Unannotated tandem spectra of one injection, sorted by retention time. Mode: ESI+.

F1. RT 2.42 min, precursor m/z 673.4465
m_z: [330.232, 331.229, 345.213, 367.203, 468.386, 489.356, 490.357, 532.398, 590.099, 613.207, 613.342, 613.491, 614.347, 671.265]
I: [6, 5, 4, 22, 6, 17, 78, 7, 6, 5, 10, 10, 100, 7]

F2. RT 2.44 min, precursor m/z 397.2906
m_z: [101.059, 149.023, 150.025, 277.032, 288.234, 335.169, 336.178, 337.190, 352.306, 355.207, 379.305, 380.207, 380.281, 397.292]
I: [1, 5, 2, 1, 2, 1, 3, 20, 2, 5, 5, 3, 2, 100]

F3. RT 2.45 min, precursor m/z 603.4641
m_z: [321.210, 339.221, 603.465]
I: [100, 18, 45]

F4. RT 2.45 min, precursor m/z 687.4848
m_z: [345.211, 363.222, 405.227, 546.354, 627.462]
I: [100, 8, 5, 3, 60]

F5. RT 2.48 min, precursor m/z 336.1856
m_z: [196.031, 208.107, 222.047, 237.072, 237.090, 238.077, 240.128, 258.120, 278.295, 294.943, 294.998, 308.166, 334.171, 336.185]
I: [1, 3, 2, 2, 2, 2, 1, 1, 1, 3, 2, 2, 8, 100]

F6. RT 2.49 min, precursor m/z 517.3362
m_z: [116.967, 177.023, 195.034, 232.984, 235.078, 321.206, 336.181, 434.168, 457.139, 458.292, 459.278, 474.269, 476.200, 517.335]
I: [15, 14, 100, 7, 98, 15, 4, 5, 6, 5, 57, 7, 6, 70]

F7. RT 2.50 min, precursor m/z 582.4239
m_z: [104.107, 184.072, 300.289, 506.356, 524.367, 582.419]
I: [2, 11, 57, 7, 100, 9]

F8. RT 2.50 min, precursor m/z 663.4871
m_z: [321.209, 339.220, 381.230, 522.321, 603.462, 663.481]
I: [100, 20, 10, 2, 80, 9]

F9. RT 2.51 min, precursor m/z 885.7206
m_z: [321.210, 339.219, 603.463, 885.715]
I: [48, 9, 100, 20]

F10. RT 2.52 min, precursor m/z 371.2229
m_z: [59.064, 116.968, 161.026, 195.036, 221.089, 268.265, 268.953, 273.110, 311.001, 311.256, 326.303, 329.008, 353.039, 371.226]
I: [2, 13, 1, 29, 2, 10, 7, 1, 4, 3, 4, 7, 4, 100]

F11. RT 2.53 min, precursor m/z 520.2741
m_z: [136.929, 184.074, 195.035, 297.883, 323.216, 379.317, 419.149, 459.220, 477.234, 485.372, 489.740, 502.332, 518.621, 520.277]
I: [1, 2, 3, 1, 1, 2, 2, 15, 10, 1, 1, 1, 2, 100]

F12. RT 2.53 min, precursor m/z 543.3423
m_z: [104.108, 162.950, 217.021, 341.310, 402.272, 459.219, 460.216, 477.228, 483.216, 506.276, 506.296, 506.359, 513.804, 543.346]
I: [9, 2, 2, 2, 5, 8, 4, 3, 5, 2, 2, 13, 5, 100]

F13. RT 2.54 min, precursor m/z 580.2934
m_z: [192.956, 403.187, 439.339, 459.218, 464.243, 477.229, 519.239, 520.269, 538.285, 562.344, 580.291]
I: [3, 3, 19, 49, 2, 13, 7, 100, 3, 3, 22]

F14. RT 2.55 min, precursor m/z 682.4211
m_z: [362.142, 400.192, 459.219, 459.239, 499.392, 510.772, 525.377, 541.292, 541.325, 541.389, 622.341, 639.337, 665.391, 682.429]
I: [8, 12, 13, 7, 7, 43, 7, 46, 9, 7, 100, 10, 7, 47]

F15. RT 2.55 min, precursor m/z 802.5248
m_z: [459.217, 464.244, 477.228, 489.746, 520.271, 538.283, 741.472, 802.524]
I: [47, 3, 14, 2, 99, 5, 46, 100]

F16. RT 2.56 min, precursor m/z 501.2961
m_z: [136.930, 192.957, 290.935, 307.197, 321.210, 339.221, 341.304, 346.962, 381.233, 441.252, 459.221, 477.229, 479.779, 501.298]
I: [4, 3, 8, 3, 100, 13, 8, 7, 35, 9, 27, 9, 3, 82]

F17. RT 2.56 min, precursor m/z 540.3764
m_z: [59.062, 133.084, 310.311, 327.198, 327.211, 341.306, 420.150, 461.269, 464.318, 480.208, 482.276, 482.327, 523.422, 540.378]
I: [16, 4, 3, 7, 6, 16, 2, 3, 8, 7, 2, 42, 9, 100]

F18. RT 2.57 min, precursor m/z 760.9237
m_z: [184.074, 341.308, 581.775, 668.905, 678.353, 687.369, 699.870, 700.426, 701.430, 708.875, 730.406, 730.924, 739.418, 760.930]
I: [21, 3, 3, 3, 5, 2, 7, 2, 6, 4, 22, 2, 3, 100]

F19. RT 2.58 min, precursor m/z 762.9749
m_z: [184.074, 506.360, 520.276, 524.373, 525.377, 582.222, 613.225, 762.980]
I: [8, 4, 2, 100, 3, 5, 8, 24]

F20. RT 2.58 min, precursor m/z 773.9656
m_z: [104.107, 184.072, 461.272, 504.301, 504.324, 506.387, 524.371, 546.357, 604.205, 653.259, 712.902, 714.293, 743.922, 773.972]
I: [4, 19, 12, 28, 8, 5, 100, 27, 32, 10, 24, 8, 5, 72]

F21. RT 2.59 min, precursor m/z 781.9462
m_z: [341.307, 459.218, 464.315, 482.324, 483.328, 510.767, 524.378, 550.751, 595.130, 720.900, 722.478, 751.419, 751.465, 781.955]
I: [9, 5, 7, 40, 3, 4, 7, 4, 3, 56, 5, 28, 4, 100]

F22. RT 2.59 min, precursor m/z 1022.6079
m_z: [184.073, 482.327, 506.373, 524.374, 525.379, 691.529, 692.362, 692.528, 740.419, 881.560, 917.477, 962.677, 962.734, 1022.615]
I: [7, 5, 5, 74, 5, 17, 5, 51, 6, 5, 3, 7, 3, 100]

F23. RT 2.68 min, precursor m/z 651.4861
m_z: [184.073, 185.074, 295.195, 309.207, 313.204, 321.210, 322.209, 339.223, 343.260, 369.225, 381.238, 457.339, 591.466]
I: [28, 6, 35, 4, 5, 100, 3, 14, 3, 5, 8, 2, 53]

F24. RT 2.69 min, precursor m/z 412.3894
m_z: [59.063, 100.112, 133.112, 217.018, 218.021, 232.986, 293.000, 353.266, 371.234, 377.195, 394.316, 395.250, 395.270, 412.389]
I: [62, 16, 2, 42, 42, 5, 5, 15, 3, 5, 8, 3, 2, 100]

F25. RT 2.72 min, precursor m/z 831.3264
m_z: [116.968, 184.073, 195.035, 771.478, 795.486, 813.517, 831.332]
I: [6, 2, 95, 2, 2, 7, 100]

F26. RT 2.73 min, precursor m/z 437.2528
m_z: [59.063, 115.056, 117.069, 118.074, 125.000, 166.064, 184.075, 195.036, 221.134, 256.966, 336.191, 375.256, 420.242, 420.354]
I: [28, 10, 91, 26, 26, 8, 17, 18, 12, 26, 23, 23, 100, 13]

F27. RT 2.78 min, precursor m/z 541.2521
m_z: [133.085, 146.874, 148.887, 195.037, 232.984, 233.011, 233.064, 250.995, 327.207, 328.213, 347.225, 411.299, 411.334, 541.255]
I: [2, 2, 2, 3, 15, 2, 1, 3, 2, 3, 18, 5, 1, 100]

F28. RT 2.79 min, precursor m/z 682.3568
m_z: [247.242, 265.251, 283.261, 339.290, 352.229, 352.322, 357.301, 374.328, 428.016, 541.382, 581.248, 637.309, 647.403, 682.360]
I: [9, 24, 4, 48, 2, 3, 100, 49, 3, 3, 10, 14, 3, 71]

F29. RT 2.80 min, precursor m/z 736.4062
m_z: [100.112, 324.905, 347.226, 379.282, 380.284, 427.014, 428.012, 445.020, 542.256, 677.493, 678.493, 700.494, 718.478, 736.407]
I: [7, 3, 5, 54, 60, 19, 15, 4, 3, 21, 3, 5, 3, 100]

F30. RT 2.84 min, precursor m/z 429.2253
m_z: [85.029, 116.968, 195.036, 268.264, 295.193, 309.211, 311.003, 313.205, 327.229, 347.226, 369.225, 369.252, 371.052, 429.231]
I: [2, 3, 8, 4, 40, 10, 1, 7, 1, 3, 9, 1, 13, 100]

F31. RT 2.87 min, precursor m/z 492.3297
m_z: [100.112, 251.045, 307.106, 321.214, 354.992, 363.149, 363.174, 369.014, 383.042, 388.219, 419.233, 432.209, 433.276, 475.297]
I: [18, 38, 51, 8, 4, 4, 100, 8, 8, 6, 46, 21, 18, 84]

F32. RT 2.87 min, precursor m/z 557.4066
m_z: [122.071, 123.075, 133.086, 195.035, 201.045, 357.071, 358.062, 363.302, 363.338, 397.241, 436.325, 499.278, 540.213, 548.896]
I: [32, 27, 18, 15, 100, 10, 29, 40, 11, 12, 22, 13, 17, 59]

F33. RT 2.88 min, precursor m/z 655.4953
m_z: [347.225, 365.238, 526.188, 582.232, 582.250, 595.283, 638.307, 655.494]
I: [100, 7, 3, 4, 8, 4, 27, 55]

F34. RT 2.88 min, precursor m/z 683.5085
m_z: [247.244, 265.254, 266.252, 327.226, 339.291, 340.291, 353.243, 353.267, 357.298, 358.301, 374.324, 375.331, 542.392, 683.502]
I: [8, 15, 7, 25, 31, 24, 100, 47, 66, 54, 31, 35, 7, 71]

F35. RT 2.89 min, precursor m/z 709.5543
m_z: [353.257, 379.280]
I: [100, 63]

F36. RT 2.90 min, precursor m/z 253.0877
m_z: [59.063, 88.938, 114.952, 116.968, 134.979, 152.990, 195.037, 253.089]
I: [43, 3, 3, 82, 5, 2, 100, 13]

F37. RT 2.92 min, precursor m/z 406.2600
m_z: [83.085, 100.114, 195.073, 207.030, 212.120, 223.057, 223.071, 281.053, 297.085, 347.227, 365.195, 365.237, 389.276, 389.337]
I: [8, 43, 4, 7, 6, 7, 10, 13, 14, 100, 15, 10, 8, 8]

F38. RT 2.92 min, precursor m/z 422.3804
m_z: [89.061, 133.089, 149.023, 151.097, 195.040, 251.044, 301.281, 319.285, 321.215, 339.223, 362.204, 369.312, 381.237, 405.358]
I: [11, 6, 5, 17, 5, 9, 5, 100, 36, 8, 37, 7, 7, 39]

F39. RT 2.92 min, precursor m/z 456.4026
m_z: [100.113, 321.213, 322.214, 335.226, 336.183, 336.232, 337.253, 353.235, 353.249, 354.237, 396.251, 397.245, 439.340, 456.402]
I: [55, 8, 35, 25, 4, 100, 8, 4, 4, 12, 36, 14, 5, 19]

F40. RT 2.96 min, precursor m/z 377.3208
m_z: [195.040, 196.911, 249.251, 256.964, 268.264, 274.978, 317.023, 336.186, 336.228, 342.291, 342.316, 360.309, 360.327, 377.322]
I: [25, 8, 7, 100, 7, 15, 5, 12, 7, 17, 13, 27, 9, 41]

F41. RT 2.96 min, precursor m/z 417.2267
m_z: [59.060, 195.032, 217.014, 357.212, 382.309, 400.250, 400.269, 400.355, 417.227]
I: [6, 1, 1, 7, 6, 8, 5, 8, 100]

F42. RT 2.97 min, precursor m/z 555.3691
m_z: [122.072, 223.065, 224.063, 267.000, 281.051, 282.052, 355.071, 356.072, 371.101, 372.101, 434.311, 520.139, 538.149, 555.372]
I: [30, 13, 8, 7, 9, 13, 24, 51, 28, 67, 35, 8, 10, 100]

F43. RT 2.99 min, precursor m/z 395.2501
m_z: [201.044, 321.211, 335.226, 336.225, 353.238, 395.255]
I: [13, 9, 100, 3, 14, 28]

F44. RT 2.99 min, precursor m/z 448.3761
m_z: [183.952, 195.035, 196.040, 273.210, 347.229, 349.251, 363.315, 367.341, 385.344, 385.382, 388.229, 413.341, 431.380, 448.381]
I: [7, 20, 8, 6, 17, 12, 5, 25, 100, 5, 16, 91, 5, 53]

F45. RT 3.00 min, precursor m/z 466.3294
m_z: [88.077, 100.112, 155.005, 294.314, 312.327, 347.221, 347.251, 348.225, 392.290, 406.263, 448.313, 448.384, 449.370, 466.326]
I: [3, 2, 1, 30, 12, 6, 1, 1, 4, 3, 12, 1, 1, 100]

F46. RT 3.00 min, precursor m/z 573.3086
m_z: [195.036, 217.018, 379.279, 573.311]
I: [5, 100, 19, 29]

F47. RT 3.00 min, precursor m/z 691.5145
m_z: [184.073, 321.210, 335.120, 335.225, 339.213, 353.236, 379.281, 395.246, 529.259, 631.463, 631.495, 631.531, 673.405, 691.515]
I: [3, 28, 7, 28, 2, 4, 5, 10, 2, 1, 13, 3, 2, 100]

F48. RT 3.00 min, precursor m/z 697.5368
m_z: [341.240, 353.244, 379.266, 379.282, 426.991, 445.009, 637.274, 637.462, 679.374, 697.535]
I: [100, 2, 5, 9, 4, 2, 2, 2, 4, 65]

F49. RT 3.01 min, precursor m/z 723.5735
m_z: [367.281, 379.280, 427.014, 445.029, 529.351]
I: [19, 100, 30, 7, 2]

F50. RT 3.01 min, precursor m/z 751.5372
m_z: [321.208, 335.228, 395.246, 455.266, 689.299, 691.516]
I: [16, 3, 14, 14, 2, 100]

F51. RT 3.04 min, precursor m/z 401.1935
m_z: [274.260, 289.065, 292.276, 301.143, 311.281, 323.278, 327.224, 339.339, 341.093, 341.243, 366.314, 383.327, 384.301, 401.191]
I: [1, 6, 3, 1, 1, 1, 1, 2, 2, 13, 1, 1, 1, 100]

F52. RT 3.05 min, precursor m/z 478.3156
m_z: [83.088, 100.112, 195.034, 265.252, 266.127, 284.336, 353.242, 358.265, 418.204, 418.233, 418.249, 443.336, 460.283, 478.315]
I: [5, 50, 22, 5, 5, 10, 6, 23, 3, 35, 5, 4, 6, 100]

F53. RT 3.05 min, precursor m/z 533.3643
m_z: [195.037, 282.279, 292.302, 309.329, 319.115, 322.300, 339.256, 339.300, 339.337, 413.200, 471.340, 473.193, 474.262, 533.372]
I: [24, 15, 7, 30, 5, 10, 7, 9, 100, 8, 8, 4, 8, 24]

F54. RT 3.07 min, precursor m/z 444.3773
m_z: [59.063, 100.112, 310.208, 324.231, 385.242, 444.379]
I: [80, 7, 2, 2, 10, 100]

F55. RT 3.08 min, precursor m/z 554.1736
m_z: [73.048, 207.032, 223.063, 266.999, 281.051, 285.011, 297.081, 341.019, 355.070, 371.101, 445.122, 519.137, 537.147, 554.173]
I: [3, 10, 29, 21, 23, 3, 7, 4, 76, 100, 3, 5, 8, 20]

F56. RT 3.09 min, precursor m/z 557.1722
m_z: [223.062, 224.065, 225.059, 268.996, 282.053, 283.049, 356.071, 357.067, 358.067, 372.105, 373.102, 374.101, 540.159, 557.174]
I: [20, 19, 13, 14, 16, 17, 40, 42, 64, 51, 62, 100, 16, 43]

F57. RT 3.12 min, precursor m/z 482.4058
m_z: [89.060, 100.114, 133.085, 177.112, 283.041, 283.175, 310.313, 341.306, 421.988, 423.254, 441.338, 464.315, 465.390, 482.400]
I: [15, 7, 13, 12, 6, 55, 8, 46, 5, 52, 13, 8, 22, 100]

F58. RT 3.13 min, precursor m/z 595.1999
m_z: [59.062, 184.073, 289.070, 401.194, 401.346, 447.217, 515.383, 535.248]
I: [4, 3, 3, 100, 2, 2, 4, 5]

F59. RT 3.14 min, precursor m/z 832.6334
m_z: [133.085, 184.073, 339.290, 341.300, 637.481, 655.490, 673.504, 691.518, 778.474, 778.530, 796.512, 814.538, 815.601, 832.630]
I: [2, 19, 4, 2, 3, 4, 9, 3, 2, 2, 15, 46, 10, 100]

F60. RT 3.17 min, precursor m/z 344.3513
m_z: [89.060, 133.088, 152.060, 153.069, 168.058, 215.027, 233.040, 251.043, 309.321, 326.338, 327.076, 327.197, 327.297, 344.352]
I: [2, 3, 4, 5, 2, 8, 5, 3, 3, 6, 100, 11, 2, 87]

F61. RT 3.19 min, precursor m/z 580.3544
m_z: [184.073, 195.036, 344.331, 439.348, 468.171, 481.410, 504.307, 520.234, 520.264, 522.341, 522.370, 522.413, 522.439, 545.260]
I: [33, 100, 16, 33, 18, 19, 22, 15, 39, 15, 27, 24, 15, 15]

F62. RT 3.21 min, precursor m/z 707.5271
m_z: [184.071, 327.285, 328.291, 345.301, 346.305, 362.246, 362.321, 363.028, 363.300, 363.324, 373.239, 391.252, 423.257, 707.534]
I: [2, 10, 8, 11, 10, 2, 4, 2, 2, 6, 42, 3, 13, 100]

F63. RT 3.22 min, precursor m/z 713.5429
m_z: [367.282, 368.284, 369.288, 379.258, 653.538, 653.565, 713.543]
I: [58, 100, 57, 11, 4, 2, 8]

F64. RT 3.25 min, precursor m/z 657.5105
m_z: [313.273, 373.241, 373.295, 391.249, 433.183, 516.368, 640.510, 657.517]
I: [3, 100, 5, 4, 2, 5, 4, 29]

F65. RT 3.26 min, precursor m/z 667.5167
m_z: [309.210, 323.225, 327.220, 341.238, 383.247, 401.267, 607.495, 625.496, 625.521, 667.516]
I: [16, 57, 3, 10, 7, 1, 52, 2, 3, 100]

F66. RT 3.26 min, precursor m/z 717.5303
m_z: [184.073, 238.999, 373.003, 373.241, 391.250, 433.024, 433.045, 433.258, 657.506, 717.536]
I: [3, 2, 2, 100, 5, 4, 2, 2, 16, 77]

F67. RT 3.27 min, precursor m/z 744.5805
m_z: [184.072, 345.291, 365.316, 400.253, 400.331, 603.462, 603.532, 624.483, 684.492, 684.510, 686.456, 727.515, 727.552, 744.575]
I: [8, 3, 3, 3, 4, 2, 6, 3, 2, 6, 3, 2, 12, 100]

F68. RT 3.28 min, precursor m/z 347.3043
m_z: [57.071, 59.063, 96.093, 116.969, 182.924, 195.034, 237.080, 255.264, 287.997, 329.296, 329.316, 330.270, 330.290, 347.309]
I: [22, 22, 30, 22, 14, 32, 47, 49, 17, 96, 28, 88, 28, 100]

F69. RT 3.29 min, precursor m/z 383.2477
m_z: [291.273, 323.225, 324.228, 341.239, 365.306, 383.252]
I: [2, 100, 4, 14, 3, 17]

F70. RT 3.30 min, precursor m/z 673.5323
m_z: [329.243, 367.283, 389.263, 560.063, 613.502, 673.532]
I: [100, 18, 8, 3, 6, 57]

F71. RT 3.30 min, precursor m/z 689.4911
m_z: [345.217, 405.229, 405.276, 629.478, 629.542, 647.462, 647.490, 647.512, 689.499]
I: [6, 11, 4, 100, 2, 2, 8, 5, 16]

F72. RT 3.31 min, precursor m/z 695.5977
m_z: [184.074, 185.075, 217.017, 329.239, 350.304, 351.257, 351.309, 367.281, 368.280, 411.045, 580.545, 635.501, 695.595]
I: [2, 2, 12, 4, 12, 3, 100, 3, 3, 20, 10, 5, 24]

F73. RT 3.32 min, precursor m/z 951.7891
m_z: [309.206, 323.226, 607.492, 667.515, 832.578, 852.557, 891.770, 951.800]
I: [5, 6, 18, 100, 4, 2, 16, 22]

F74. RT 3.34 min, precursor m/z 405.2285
m_z: [116.967, 122.106, 195.038, 211.066, 217.016, 228.190, 282.054, 323.226, 362.199, 364.216, 370.304, 382.245, 387.331, 405.230]
I: [11, 4, 21, 5, 7, 4, 7, 9, 5, 95, 4, 8, 14, 100]

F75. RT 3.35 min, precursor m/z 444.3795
m_z: [59.063, 100.112, 310.213, 311.293, 323.224, 324.229, 384.252, 444.377]
I: [86, 5, 3, 3, 3, 15, 3, 100]

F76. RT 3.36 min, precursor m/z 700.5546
m_z: [355.259, 356.264, 356.289, 367.274, 517.386, 559.430, 603.441, 640.215, 640.512, 641.381, 647.499, 665.502, 683.535, 700.551]
I: [32, 27, 26, 2, 11, 5, 3, 2, 6, 7, 3, 3, 9, 100]

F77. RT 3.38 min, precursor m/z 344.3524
m_z: [88.081, 102.092, 116.106, 152.063, 153.069, 174.992, 215.027, 233.034, 251.048, 309.245, 326.342, 327.078, 327.201, 344.351]
I: [1, 1, 1, 3, 1, 1, 3, 2, 2, 1, 17, 34, 4, 100]

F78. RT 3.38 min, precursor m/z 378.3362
m_z: [100.114, 151.095, 184.146, 195.037, 201.047, 256.970, 257.976, 278.200, 279.091, 343.159, 343.309, 361.312, 361.335, 378.336]
I: [9, 4, 3, 3, 3, 5, 4, 2, 58, 4, 3, 15, 7, 100]

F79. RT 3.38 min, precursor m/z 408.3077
m_z: [81.020, 149.022, 150.087, 164.104, 178.120, 192.136, 206.150, 220.166, 221.175, 250.177, 266.172, 349.243, 362.307, 367.220]
I: [19, 10, 7, 10, 8, 8, 12, 8, 83, 100, 28, 46, 23, 7]

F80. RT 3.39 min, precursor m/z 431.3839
m_z: [59.069, 116.968, 152.992, 163.147, 184.077, 195.035, 228.196, 237.083, 311.285, 312.295, 349.251, 371.229, 371.248, 431.383]
I: [3, 20, 4, 5, 3, 78, 14, 100, 3, 12, 9, 18, 3, 54]

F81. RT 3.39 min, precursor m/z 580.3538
m_z: [116.968, 184.075, 195.036, 309.175, 311.256, 341.152, 344.355, 355.065, 489.238, 545.306, 545.349, 545.406, 563.315, 580.353]
I: [7, 4, 100, 2, 4, 2, 3, 2, 17, 2, 3, 2, 5, 34]

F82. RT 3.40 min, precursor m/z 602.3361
m_z: [116.968, 195.033, 217.017, 221.176, 222.180, 250.179, 266.173, 362.303, 408.304, 543.268, 543.290, 544.260, 544.293, 602.335]
I: [10, 88, 73, 52, 13, 46, 25, 16, 100, 94, 12, 15, 17, 84]

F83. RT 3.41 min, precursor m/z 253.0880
m_z: [59.063, 88.937, 114.954, 116.968, 134.978, 152.988, 195.036, 253.089]
I: [42, 3, 3, 63, 5, 3, 100, 8]

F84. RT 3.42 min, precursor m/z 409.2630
m_z: [349.241, 350.244, 367.252, 409.260]
I: [100, 3, 12, 6]

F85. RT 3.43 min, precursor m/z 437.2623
m_z: [59.063, 135.129, 163.144, 195.037, 243.079, 256.961, 323.119, 336.193, 349.234, 355.260, 364.217, 377.195, 402.339, 437.262]
I: [50, 5, 4, 3, 10, 23, 4, 6, 20, 94, 12, 11, 7, 100]

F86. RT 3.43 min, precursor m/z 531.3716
m_z: [116.969, 122.071, 126.037, 195.035, 250.177, 312.263, 349.242, 350.246, 351.240, 401.318, 410.264, 410.305, 513.277, 531.371]
I: [2, 41, 3, 2, 3, 3, 5, 2, 2, 3, 3, 39, 2, 100]

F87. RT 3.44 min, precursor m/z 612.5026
m_z: [285.297, 328.324, 357.068, 428.969, 457.005, 475.026, 487.050, 487.084, 492.182, 554.355, 569.326, 595.465, 595.490, 612.499]
I: [2, 3, 3, 4, 10, 4, 11, 3, 2, 3, 3, 9, 11, 100]

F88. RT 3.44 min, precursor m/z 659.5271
m_z: [349.241, 367.254, 659.526]
I: [100, 14, 70]

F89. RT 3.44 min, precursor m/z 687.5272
m_z: [133.088, 195.037, 349.241, 355.258, 377.051, 432.082, 546.416, 567.286, 627.319, 627.395, 627.469, 678.908, 678.947, 687.523]
I: [3, 2, 5, 40, 1, 5, 2, 1, 4, 2, 3, 1, 2, 100]

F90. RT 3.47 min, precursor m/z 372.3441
m_z: [59.063, 185.151, 273.010, 296.295, 314.308, 353.039, 354.310, 354.338, 355.106, 355.121, 355.193, 355.273, 355.305, 372.346]
I: [4, 5, 4, 11, 30, 3, 3, 3, 21, 5, 10, 4, 3, 100]

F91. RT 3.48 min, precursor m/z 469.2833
m_z: [349.242, 350.243, 367.253, 409.264]
I: [100, 2, 13, 19]

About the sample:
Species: Homo sapiens
Method: positive mode QTOF
Material: cultured liver cells
Strain: HepG2
Dataset: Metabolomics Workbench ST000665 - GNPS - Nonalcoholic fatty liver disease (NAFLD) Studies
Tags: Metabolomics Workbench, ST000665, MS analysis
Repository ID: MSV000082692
